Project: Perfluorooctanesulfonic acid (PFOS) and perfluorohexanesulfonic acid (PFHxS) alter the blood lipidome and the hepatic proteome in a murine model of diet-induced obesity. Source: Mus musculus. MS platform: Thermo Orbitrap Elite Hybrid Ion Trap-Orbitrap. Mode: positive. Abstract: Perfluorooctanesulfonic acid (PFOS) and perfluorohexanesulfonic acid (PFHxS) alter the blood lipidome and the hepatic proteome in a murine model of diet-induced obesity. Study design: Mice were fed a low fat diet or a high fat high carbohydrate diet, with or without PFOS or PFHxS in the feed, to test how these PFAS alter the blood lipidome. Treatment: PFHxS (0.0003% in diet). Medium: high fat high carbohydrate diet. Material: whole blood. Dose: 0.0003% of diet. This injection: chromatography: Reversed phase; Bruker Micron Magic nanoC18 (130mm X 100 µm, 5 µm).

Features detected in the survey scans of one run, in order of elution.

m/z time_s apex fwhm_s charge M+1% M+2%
548.638 1629 1.4e3 42 3 72 -
771.870 1629 1.3e3 16 - - -
537.956 1633 1.2e3 24 - - -
755.345 1633 1.1e3 25 - - -
551.671 1634 1.3e3 53 3 70 -
662.383 1634 1.2e3 33 - - -
550.624 1634 1.2e3 12 - - -
633.840 1634 1.1e3 30 - - -
555.965 1634 1.1e3 39 - - -
473.915 1635 1.3e3 38 - - -
547.647 1637 1.8e3 28 3 61 -
546.329 1637 1.7e3 35 - - -
670.174 1637 1.1e3 192 - - -
552.296 1638 2.2e3 27 - - -
538.647 1638 2.0e3 51 - - -
551.336 1638 1.9e3 37 - - -
552.988 1638 1.7e3 43 3 80 -
547.292 1638 1.4e3 39 3 78 -
809.474 1638 1.1e3 13 - - -
545.661 1640 3.7e3 33 3 67 -
634.893 1640 1.8e3 10 - - -
543.988 1640 1.6e3 36 3 90 -
765.865 1640 1.5e3 24 - - -
626.380 1640 1.4e3 10 2 95 -
419.316 1640 1.4e3 340 - - -
459.260 1640 1.3e3 30 - - -
539.985 1641 5.2e3 24 3 86 -
547.312 1641 2.4e3 32 - - -
550.290 1641 1.5e3 25 - - -
570.641 1641 1.1e3 33 - - -
776.856 1641 1.1e3 33 2 105 -
558.664 1641 1.1e3 46 - - -
372.319 1641 1.1e3 97 - - -
551.962 1644 2.2e3 40 - - -
757.352 1644 1.4e3 43 2 62 -
774.379 1644 1.2e3 19 - - -
785.370 1644 1.1e3 35 - - -
430.888 1646 8.0e3 13 - - -
432.885 1646 7.3e3 15 - - -
428.891 1646 4.5e3 13 - - -
563.648 1646 1.1e3 27 - - -
431.092 1648 2.3e3 39 - - -
612.359 1648 1.6e3 21 - - -
469.329 1648 1.2e3 95 - - -
562.322 1648 1.1e3 44 - - -
578.322 1648 1.1e3 43 - - -
560.671 1649 2.1e3 18 - - -
557.637 1649 2.0e3 44 3 76 -
567.664 1649 1.2e3 43 3 126 -
554.660 1653 3.8e3 24 3 72 -
565.299 1653 1.2e3 27 - - -
560.336 1655 2.3e3 15 - - -
656.906 1655 1.6e3 11 2 57 -
648.895 1655 1.1e3 7 - - -
566.637 1656 2.0e3 38 3 90 -
572.313 1656 1.6e3 32 3 66 -
488.925 1656 1.2e3 43 3 57 -
479.611 1658 1.6e3 25 - - -
367.269 1658 1.3e3 37 - - -
485.287 1658 1.3e3 25 - - -
561.988 1658 1.3e3 38 - - -
569.336 1662 1.6e3 51 3 84 -
575.346 1662 1.4e3 14 - - -
543.117 1669 2.7e3 783 - - -
389.251 1670 4.3e3 26 - - -
434.882 1670 3.2e3 17 - - -
452.870 1670 2.5e3 28 - - -
589.687 1670 1.2e3 7 - - -
413.077 1673 3.2e4 20 1 19 2
393.297 1673 1.2e4 75 1 23 -
371.315 1673 4.0e3 82 - - -
454.867 1673 2.3e3 14 - - -
581.313 1673 1.6e3 21 3 81 -
450.873 1673 1.4e3 14 - - -
503.600 1673 1.1e3 41 - - -
432.091 1675 6.6e3 20 - - -
375.214 1678 1.3e3 103 - - -
542.120 1679 3.9e3 668 - - -
595.988 1681 1.3e3 34 3 88 -
379.209 1681 1.3e3 41 - - -
606.828 1681 1.2e3 18 - - -
584.346 1681 1.1e3 41 - - -
448.099 1685 1.0e3 170 - - -
501.969 1687 1.1e3 22 - - -
459.172 1688 1.3e3 623 - - -
508.962 1688 1.2e3 27 - - -
653.143 1688 1.1e3 72 - - -
579.106 1690 8.7e3 1795 - - -
385.147 1690 2.9e3 11 - - -
575.012 1693 1.6e3 59 - - -
395.240 1695 1.7e3 129 - - -
616.139 1695 1.6e3 679 - - -
482.300 1695 1.2e3 10 3 74 -
415.052 1697 2.2e3 88 - - -
1112.290 1697 1.8e3 19 1 74 57
1111.289 1697 1.6e3 38 - - -
1187.307 1697 1.3e3 29 1 84 -
1037.270 1697 1.2e3 21 - - -
1186.309 1697 1.1e3 25 - - -
963.251 1699 1.6e3 38 1 92 80
998.289 1700 1.1e3 7 - - -
596.132 1702 1.6e3 446 - - -
432.885 1704 5.9e3 11 - - -
615.139 1704 3.1e3 729 - - -
434.882 1704 2.7e3 13 - - -
387.199 1704 1.7e3 11 - - -
689.158 1704 1.2e3 113 - - -
464.143 1706 9.6e3 1146 - - -
447.123 1706 6.3e3 269 - - -
443.141 1706 1.4e3 196 - - -
496.975 1706 1.1e3 11 - - -
539.161 1708 5.3e3 505 - - -
523.637 1708 1.1e3 14 - - -
359.064 1716 1.3e3 74 - - -
732.966 1716 1.1e3 47 - - -
505.975 1716 1.1e3 14 3 68 -
511.650 1719 1.1e3 16 3 87 -
570.340 1722 2.7e3 67 1 28 -
923.816 1722 1.2e3 160 - - -
379.916 1722 1.1e3 179 - - -
687.200 1725 1.6e3 451 - - -
724.453 1727 1.1e3 58 - - -
459.145 1729 1.1e3 55 - - -
407.204 1731 1.6e3 85 - - -
430.888 1735 1.3e4 7 - - -
432.885 1735 1.1e4 7 - - -
445.127 1735 8.1e3 25 - - -
428.891 1735 6.2e3 7 - - -
434.882 1735 4.5e3 7 - - -
450.873 1735 1.7e3 11 - - -
436.879 1735 1.2e3 18 - - -
452.870 1737 3.8e3 7 - - -
454.867 1737 2.7e3 7 - - -
431.225 1737 1.5e3 13 - - -
550.001 1750 1.0e3 8 3 103 -
535.035 1752 1.7e3 13 - - -
431.092 1754 1.9e3 22 - - -
493.277 1757 3.0e3 128 - - -
570.352 1757 1.3e3 8 3 92 -
430.888 1759 1.6e4 15 1 8 75
428.891 1759 7.5e3 15 - - -
434.882 1759 5.1e3 15 - - -
452.870 1759 4.3e3 8 - - -
454.867 1759 3.9e3 8 - - -
393.225 1759 3.6e3 34 1 26 -
450.873 1759 2.0e3 18 - - -
389.251 1759 1.4e3 16 - - -
469.329 1759 1.4e3 40 - - -
456.864 1759 1.3e3 10 - - -
578.126 1761 5.1e3 865 - - -
685.203 1761 5.0e3 624 1 62 -
668.176 1761 3.4e3 611 - - -
758.221 1761 2.7e3 372 - - -
394.301 1761 1.4e3 32 - - -
475.251 1761 1.3e3 15 - - -
564.677 1761 1.2e3 13 3 105 -
743.193 1761 1.1e3 77 - - -
600.868 1761 1.1e3 130 - - -
593.158 1764 2.0e4 1775 1 42 28
541.121 1764 1.0e4 868 - - -
533.191 1764 1.8e3 457 - - -
507.101 1764 1.5e3 598 - - -
760.220 1764 1.1e3 397 - - -
611.184 1767 1.6e4 871 1 59 -
522.135 1767 5.6e3 1450 - - -
584.275 1767 3.1e3 18 1 38 -
494.281 1767 1.1e3 59 - - -
538.162 1768 1.7e4 907 - - -
449.114 1768 3.6e3 1779 - - -
606.257 1768 1.4e3 14 - - -
585.027 1768 1.2e3 12 - - -
579.351 1771 1.4e3 15 3 55 -
418.280 1771 1.2e3 24 - - -
564.140 1775 5.4e3 12 1 38 -
523.132 1776 2.3e3 453 - - -
476.199 1778 1.2e3 413 - - -
599.702 1781 1.1e3 9 3 96 -
452.870 1782 2.9e3 19 - - -
514.322 1782 1.1e3 11 - - -
598.298 1785 1.8e3 13 1 32 -
963.251 1787 2.3e3 18 - - -
815.214 1787 1.9e3 14 1 79 58
430.888 1789 1.1e4 17 1 10 73
428.891 1789 4.7e3 17 - - -
434.882 1789 3.7e3 21 - - -
454.867 1789 2.3e3 19 - - -
356.103 1792 2.3e3 19 - - -
558.349 1801 1.1e3 15 - - -
523.114 1806 3.5e4 16 1 28 5
464.150 1818 1.2e3 28 - - -
602.375 1819 1.7e3 11 1 26 -
431.092 1821 1.8e3 21 - - -
550.217 1822 2.0e3 437 - - -
399.178 1822 1.3e3 12 - - -
686.396 1822 1.1e3 14 - - -
447.293 1833 4.3e3 24 1 21 -
432.885 1835 1.1e4 13 - - -
454.867 1835 4.0e3 7 - - -
452.870 1835 4.0e3 7 - - -
450.873 1835 2.3e3 7 - - -
